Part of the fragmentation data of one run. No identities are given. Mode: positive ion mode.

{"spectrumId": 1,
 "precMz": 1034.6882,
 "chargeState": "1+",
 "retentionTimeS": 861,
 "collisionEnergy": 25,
 "mass": [226.8477, 264.8714, 380.9394, 517.2914, 523.0096, 596.8599, 684.4415, 869.9803, 1034.7017],
 "height": [53, 52, 62, 65, 57, 53, 68, 56, 100]}

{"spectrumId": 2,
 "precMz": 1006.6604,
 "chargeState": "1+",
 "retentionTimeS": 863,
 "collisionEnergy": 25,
 "mass": [126.0004, 139.8871, 253.9332, 255.8889, 305.8827, 409.8764, 599.3229, 630.9294, 653.2502, 656.4813, 691.3032, 709.3248, 747.3585, 765.3849, 822.2018],
 "height": [47, 46, 53, 48, 46, 45, 100, 51, 90, 45, 98, 98, 56, 67, 48]}

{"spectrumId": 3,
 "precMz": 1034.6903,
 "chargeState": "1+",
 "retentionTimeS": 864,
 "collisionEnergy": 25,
 "mass": [102.9430, 139.1493, 143.1721, 169.2110, 194.1376, 298.2047, 316.2454, 336.1649, 341.8815, 348.2408, 461.9009, 545.2667, 603.3547, 657.3214, 723.9047, 858.7645],
 "height": [74, 83, 100, 81, 82, 80, 75, 79, 86, 99, 83, 80, 90, 88, 90, 83]}

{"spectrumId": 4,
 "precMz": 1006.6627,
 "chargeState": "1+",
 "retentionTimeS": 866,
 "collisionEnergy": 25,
 "mass": [134.0607, 155.0359, 203.1248, 253.0905, 265.2991, 367.4207, 428.3374, 653.2573, 659.2278, 709.3207, 743.3039, 751.9268, 805.3696],
 "height": [66, 73, 73, 73, 80, 99, 76, 100, 76, 97, 77, 87, 72]}

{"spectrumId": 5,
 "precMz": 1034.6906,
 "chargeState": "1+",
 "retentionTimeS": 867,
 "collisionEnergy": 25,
 "mass": [127.0480, 178.1367, 383.7077, 391.7800, 623.0812, 773.7260, 920.7480],
 "height": [99, 98, 100, 100, 88, 94, 100]}

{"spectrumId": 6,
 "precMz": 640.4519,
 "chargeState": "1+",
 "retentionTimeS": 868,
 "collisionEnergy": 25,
 "mass": [158.9206, 184.0589, 247.0041, 550.2426, 559.3901, 621.1520, 640.4541],
 "height": [11, 11, 10, 10, 10, 24, 100]}

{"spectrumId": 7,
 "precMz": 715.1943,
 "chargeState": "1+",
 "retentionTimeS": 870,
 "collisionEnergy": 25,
 "mass": [121.0280, 163.9820, 190.2117, 194.1660, 211.1563, 254.0312, 285.8538, 359.6866, 483.4334, 500.9666, 514.2510, 541.0947, 564.2207, 610.5283, 623.8052, 670.8956, 697.1834, 698.1886, 706.1990],
 "height": [100, 11, 11, 10, 11, 12, 11, 12, 11, 13, 11, 10, 10, 12, 12, 12, 69, 17, 10]}

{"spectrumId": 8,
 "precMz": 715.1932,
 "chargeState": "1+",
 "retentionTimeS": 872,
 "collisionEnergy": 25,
 "mass": [102.0145, 113.9146, 121.0278, 149.1503, 183.1104, 264.0130, 420.2182, 466.4372, 572.2029, 697.1868, 698.1771],
 "height": [11, 10, 100, 11, 11, 10, 12, 14, 11, 68, 13]}

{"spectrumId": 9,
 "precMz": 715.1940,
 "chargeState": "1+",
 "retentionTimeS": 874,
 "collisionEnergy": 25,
 "mass": [121.0280, 125.9699, 137.1608, 141.0732, 211.9951, 227.7718, 341.9053, 408.0657, 508.0014, 584.1795, 651.5338, 686.4926, 697.1831, 698.1748],
 "height": [100, 11, 13, 12, 12, 11, 13, 12, 12, 12, 13, 12, 96, 22]}

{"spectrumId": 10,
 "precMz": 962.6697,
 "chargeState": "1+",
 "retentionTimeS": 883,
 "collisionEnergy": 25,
 "mass": [132.8496, 149.9411, 152.1605, 172.1162, 392.9854, 618.9893, 642.9883, 728.8412, 754.9510, 900.9196, 962.6714],
 "height": [23, 26, 28, 28, 26, 28, 26, 26, 25, 25, 100]}

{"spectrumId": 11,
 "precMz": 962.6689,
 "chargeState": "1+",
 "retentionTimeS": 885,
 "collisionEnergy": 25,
 "mass": [102.0272, 174.8201, 178.1253, 183.2188, 226.8084, 325.2020, 357.9218, 411.7003, 469.2181, 558.5752, 588.7767, 730.4769, 828.6939, 849.5170, 871.7820, 962.6705],
 "height": [9, 12, 12, 10, 8, 10, 12, 13, 9, 11, 9, 9, 10, 10, 10, 100]}

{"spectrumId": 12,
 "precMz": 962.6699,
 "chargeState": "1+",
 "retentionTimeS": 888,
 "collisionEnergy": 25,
 "mass": [130.0583, 130.9735, 190.1369, 196.8253, 257.1433, 325.2199, 399.7003, 432.8795, 527.3000, 552.8613, 652.9082, 713.6270, 745.3636, 962.6691],
 "height": [7, 7, 8, 7, 8, 7, 8, 10, 10, 10, 8, 8, 9, 100]}

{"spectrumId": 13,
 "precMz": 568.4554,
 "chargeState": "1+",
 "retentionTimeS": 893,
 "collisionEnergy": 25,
 "mass": [123.1164, 125.0185, 140.8286, 206.7884, 232.8540, 283.2159, 311.2934, 368.3520, 369.3550, 380.8580, 419.0621, 435.0326, 447.8046, 509.9175, 568.4557],
 "height": [14, 4, 3, 4, 3, 3, 9, 65, 14, 3, 4, 4, 4, 5, 100]}

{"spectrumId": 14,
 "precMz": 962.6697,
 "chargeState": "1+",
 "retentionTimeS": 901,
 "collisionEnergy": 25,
 "mass": [144.0956, 157.8766, 263.0034, 282.7685, 546.9141, 688.1893, 758.1295, 845.8375, 863.2338],
 "height": [74, 84, 84, 86, 91, 90, 100, 86, 77]}

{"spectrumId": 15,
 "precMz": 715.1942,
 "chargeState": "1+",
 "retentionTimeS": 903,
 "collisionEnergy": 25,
 "mass": [121.0282, 257.9875, 451.0435, 453.0133, 557.0953, 567.1531, 595.5041, 636.6300, 656.8616, 697.1818, 698.1835],
 "height": [100, 12, 11, 12, 12, 13, 11, 11, 11, 98, 24]}

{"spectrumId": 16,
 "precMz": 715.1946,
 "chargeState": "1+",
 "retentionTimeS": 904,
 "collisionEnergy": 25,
 "mass": [121.0280, 185.9264, 320.9658, 483.3372, 663.5714, 676.3392, 697.1839],
 "height": [93, 10, 9, 11, 9, 10, 100]}

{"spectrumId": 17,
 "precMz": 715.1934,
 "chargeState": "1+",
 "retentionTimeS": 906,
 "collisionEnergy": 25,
 "mass": [121.0280, 142.8344, 155.8688, 193.0710, 196.8187, 380.7490, 384.1292, 410.9465, 425.4576, 647.6058, 652.2859, 697.1819],
 "height": [100, 12, 13, 12, 12, 13, 12, 11, 12, 13, 12, 86]}

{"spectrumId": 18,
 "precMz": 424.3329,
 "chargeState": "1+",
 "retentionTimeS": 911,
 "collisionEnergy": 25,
 "mass": [165.0899, 177.2090, 177.9778, 203.1060, 220.1445, 234.9369, 235.1394, 272.7707, 372.1388, 417.2336, 419.9689, 424.3327],
 "height": [23, 6, 6, 9, 8, 7, 7, 6, 7, 7, 6, 100]}

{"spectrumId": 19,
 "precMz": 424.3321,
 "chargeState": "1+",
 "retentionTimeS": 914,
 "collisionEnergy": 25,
 "mass": [124.0287, 155.8250, 164.0820, 165.0911, 185.8134, 291.9852, 399.4007, 412.2857, 424.3334],
 "height": [5, 5, 7, 32, 5, 7, 5, 7, 100]}

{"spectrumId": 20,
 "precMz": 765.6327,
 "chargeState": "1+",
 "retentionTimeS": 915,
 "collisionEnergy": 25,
 "mass": [100.9585, 116.1067, 116.9071, 183.1162, 256.9422, 259.0788, 319.1190, 348.1542, 368.3567, 486.8907, 563.8130, 729.6484, 765.6331],
 "height": [8, 29, 8, 8, 9, 9, 8, 9, 19, 8, 9, 11, 100]}

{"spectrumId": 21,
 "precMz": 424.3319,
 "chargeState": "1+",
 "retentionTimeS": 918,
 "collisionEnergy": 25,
 "mass": [123.9224, 131.8723, 165.0908, 203.1039, 205.1225, 231.7919, 246.9546, 269.8984, 288.3575, 300.9763, 381.8007, 424.3327],
 "height": [7, 7, 36, 10, 9, 7, 7, 8, 7, 7, 8, 100]}

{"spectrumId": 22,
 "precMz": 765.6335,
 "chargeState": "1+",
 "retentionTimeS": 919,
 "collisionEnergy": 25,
 "mass": [116.1065, 128.9470, 189.9673, 259.2810, 349.2340, 456.0313, 635.4995, 765.6345],
 "height": [28, 15, 17, 12, 14, 13, 17, 100]}

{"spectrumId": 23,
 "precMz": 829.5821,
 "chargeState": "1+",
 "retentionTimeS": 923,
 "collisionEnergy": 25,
 "mass": [107.0481, 124.8503, 124.9683, 127.8789, 136.9320, 233.1720, 272.7349, 289.8534, 347.7699, 403.4552],
 "height": [83, 100, 79, 94, 94, 85, 83, 74, 91, 83]}

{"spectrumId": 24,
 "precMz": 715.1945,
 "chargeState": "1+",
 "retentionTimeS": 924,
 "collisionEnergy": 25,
 "mass": [101.1211, 114.1003, 121.0280, 214.2744, 272.1741, 288.7303, 305.3399, 307.1821, 408.4858, 460.8394, 646.0323, 697.1846, 698.1901],
 "height": [9, 10, 100, 11, 12, 10, 11, 11, 11, 13, 11, 90, 18]}

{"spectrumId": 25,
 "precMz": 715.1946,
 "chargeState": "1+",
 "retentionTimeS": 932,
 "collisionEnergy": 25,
 "mass": [121.0280, 126.1673, 188.0615, 268.9786, 466.5015, 498.9208, 547.0742, 697.1868, 700.3653],
 "height": [100, 11, 15, 11, 11, 9, 11, 73, 10]}

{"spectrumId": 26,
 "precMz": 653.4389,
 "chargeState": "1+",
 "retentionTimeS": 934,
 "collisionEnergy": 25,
 "mass": [104.9429, 119.0849, 201.9958, 337.4156, 424.1512, 653.4333],
 "height": [5, 100, 4, 5, 5, 17]}

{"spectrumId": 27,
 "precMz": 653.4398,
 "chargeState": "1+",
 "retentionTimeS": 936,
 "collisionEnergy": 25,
 "mass": [119.0850, 653.4395],
 "height": [100, 14]}

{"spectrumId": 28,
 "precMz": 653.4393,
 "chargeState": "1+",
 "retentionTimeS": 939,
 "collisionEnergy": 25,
 "mass": [119.0851, 653.4405],
 "height": [100, 15]}

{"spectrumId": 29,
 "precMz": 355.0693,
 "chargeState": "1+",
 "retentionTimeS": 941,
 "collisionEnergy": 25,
 "mass": [101.0397, 214.9115, 285.0072, 293.9099, 297.9386, 355.0674],
 "height": [20, 18, 26, 20, 22, 100]}

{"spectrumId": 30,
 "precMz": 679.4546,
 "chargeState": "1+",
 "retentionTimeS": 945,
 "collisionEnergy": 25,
 "mass": [118.0841, 119.0851, 133.0642, 184.9077, 307.7250, 577.5364, 679.4584],
 "height": [5, 100, 25, 4, 6, 5, 22]}

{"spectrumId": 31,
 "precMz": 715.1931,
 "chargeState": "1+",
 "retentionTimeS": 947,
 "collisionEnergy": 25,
 "mass": [121.0281, 184.9708, 215.0859, 275.0254, 368.0194, 490.0354, 529.9425, 697.1849, 698.1797],
 "height": [100, 11, 12, 11, 12, 11, 12, 86, 20]}

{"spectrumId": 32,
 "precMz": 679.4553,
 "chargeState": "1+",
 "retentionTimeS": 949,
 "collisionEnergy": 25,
 "mass": [119.0851, 120.0892, 133.0642, 679.4556],
 "height": [100, 5, 26, 21]}

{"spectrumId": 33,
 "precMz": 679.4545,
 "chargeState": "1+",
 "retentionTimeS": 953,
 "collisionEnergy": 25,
 "mass": [119.0850, 120.0883, 133.0642, 679.4552],
 "height": [100, 5, 28, 15]}

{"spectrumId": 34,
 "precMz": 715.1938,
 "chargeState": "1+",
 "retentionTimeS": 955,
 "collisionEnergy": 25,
 "mass": [108.9175, 121.0280, 122.0263, 127.0266, 160.9150, 189.1391, 189.9312, 214.0709, 220.9389, 226.0198, 484.9161, 546.8634, 565.4691, 697.1823],
 "height": [12, 100, 11, 12, 13, 13, 12, 13, 11, 14, 10, 11, 12, 94]}

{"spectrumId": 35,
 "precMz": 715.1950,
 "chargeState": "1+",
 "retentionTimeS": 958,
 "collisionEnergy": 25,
 "mass": [121.0280, 139.0490, 170.1651, 174.1067, 179.9055, 273.7736, 310.2553, 331.3276, 371.1246, 397.8982, 406.0831, 462.5153, 480.4933, 560.5320, 622.2788, 627.5442, 697.1810, 702.5638, 708.5444],
 "height": [83, 11, 14, 13, 13, 14, 12, 15, 14, 16, 14, 14, 14, 14, 18, 13, 100, 16, 15]}

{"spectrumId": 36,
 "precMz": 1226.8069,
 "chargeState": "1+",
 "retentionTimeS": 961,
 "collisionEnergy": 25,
 "mass": [160.0592, 176.2117, 259.1681, 260.7458, 268.7893, 306.9198, 320.2253, 362.3567, 370.7878, 406.8871, 437.5351, 447.0853, 478.1929, 708.7739, 1035.8181, 1040.2354, 1129.9020],
 "height": [17, 22, 100, 25, 21, 21, 21, 19, 22, 20, 20, 19, 22, 20, 24, 21, 35]}

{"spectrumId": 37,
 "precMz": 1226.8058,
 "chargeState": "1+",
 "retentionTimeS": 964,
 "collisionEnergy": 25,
 "mass": [102.0816, 168.0459, 183.1864, 259.1678, 306.7096, 399.7380, 692.8006, 713.7746, 1129.8921, 1133.5232, 1163.6342],
 "height": [19, 16, 17, 100, 18, 19, 21, 20, 34, 18, 23]}

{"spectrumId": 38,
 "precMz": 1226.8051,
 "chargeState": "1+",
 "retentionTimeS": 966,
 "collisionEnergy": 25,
 "mass": [109.9083, 112.0954, 171.8833, 259.1675, 383.9152, 442.3929, 501.4662, 553.5840, 606.3347, 621.6780, 715.2144, 760.8392, 1113.7778, 1129.9274, 1182.4519],
 "height": [26, 24, 24, 100, 23, 26, 27, 24, 33, 23, 28, 25, 25, 45, 26]}

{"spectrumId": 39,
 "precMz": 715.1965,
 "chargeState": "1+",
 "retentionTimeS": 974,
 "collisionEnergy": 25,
 "mass": [121.0279, 382.2538, 397.3914, 411.3119, 650.4722, 663.9700, 697.1793],
 "height": [97, 14, 15, 14, 14, 13, 100]}

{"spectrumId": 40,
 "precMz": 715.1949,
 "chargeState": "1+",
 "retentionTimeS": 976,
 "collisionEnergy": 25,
 "mass": [121.0281, 122.0264, 195.7706, 231.7481, 235.0626, 301.2245, 362.7206, 429.2107, 454.7243, 485.7891, 501.7018, 569.3156, 618.8711, 651.5983, 672.9476, 697.1826, 713.2208],
 "height": [100, 12, 10, 13, 11, 11, 10, 11, 12, 11, 10, 12, 12, 11, 13, 73, 13]}

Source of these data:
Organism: Hevea spruceana
Instrument: Thermo LTQ XL
Study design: Latex lipidomes of six Hevea species and varieties were compared to find lipid differences that may underlie latex properties. H. brasiliensis was compared with related Hevea species, using three biological replicates per sample.
Sample: method: positive mode, reversed phase C18; material: latex; species: H. spruceana; chromatography: Reversed phase; CERI L-column3 C18 Metal-Free column (100 x 2mm, 2µm); sample source: Latex
Title: Comprehensive lipidomic analysis of six Hevea species and varieties related to latex biosynthesis
Accession: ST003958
